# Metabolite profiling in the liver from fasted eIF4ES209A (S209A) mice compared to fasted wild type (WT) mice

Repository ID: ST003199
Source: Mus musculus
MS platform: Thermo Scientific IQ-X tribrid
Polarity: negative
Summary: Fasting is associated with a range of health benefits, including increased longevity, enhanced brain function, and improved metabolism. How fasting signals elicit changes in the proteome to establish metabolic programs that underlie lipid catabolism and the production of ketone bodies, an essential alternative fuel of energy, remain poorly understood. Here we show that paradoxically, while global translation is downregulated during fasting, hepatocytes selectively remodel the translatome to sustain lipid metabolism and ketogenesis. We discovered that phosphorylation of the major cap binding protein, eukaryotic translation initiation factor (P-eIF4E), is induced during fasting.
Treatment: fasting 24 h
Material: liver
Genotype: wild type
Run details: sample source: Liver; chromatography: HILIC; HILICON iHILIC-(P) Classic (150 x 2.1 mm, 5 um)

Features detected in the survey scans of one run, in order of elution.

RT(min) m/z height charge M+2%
3.85 326.124 4.4e4 - -
3.85 164.072 4.1e4 - -
3.85 331.077 3.4e4 - -
3.85 555.168 3.2e4 1 -
3.85 437.087 3.0e4 1 -
3.85 199.072 2.7e4 - -
3.85 541.172 2.7e4 1 -
3.85 249.007 2.3e4 - -
3.85 236.093 2.3e4 - -
3.85 436.195 2.0e4 1 -
3.85 364.067 2.0e4 - -
3.85 313.090 1.9e4 - -
3.85 433.151 1.6e4 - -
3.85 215.042 1.4e4 - -
3.85 504.221 1.1e4 - -
3.85 276.102 1.1e4 - -
3.85 571.142 1.1e4 - -
3.85 370.137 1.0e4 - -
3.85 173.020 9.6e3 - -
3.85 214.523 9.5e3 - -
3.85 186.518 9.4e3 - -
3.87 140.986 1.5e5 - -
3.87 477.177 8.7e4 1 -
3.87 166.018 7.2e4 - -
3.87 134.042 5.4e4 - -
3.87 312.095 3.2e4 - -
3.87 124.007 3.1e4 - -
3.87 230.103 1.9e4 - -
3.87 134.038 1.7e4 - -
3.87 455.133 1.3e4 - -
3.87 332.061 1.1e4 - -
3.87 134.062 1.0e4 - -
3.87 267.066 9.4e3 - -
3.90 134.051 1.4e5 - -
3.90 134.053 1.3e5 - -
3.90 134.054 8.0e4 - -
3.90 192.034 5.1e4 - -
3.90 134.055 3.7e4 - -
3.90 366.015 3.7e4 - -
3.90 269.067 3.4e4 - -
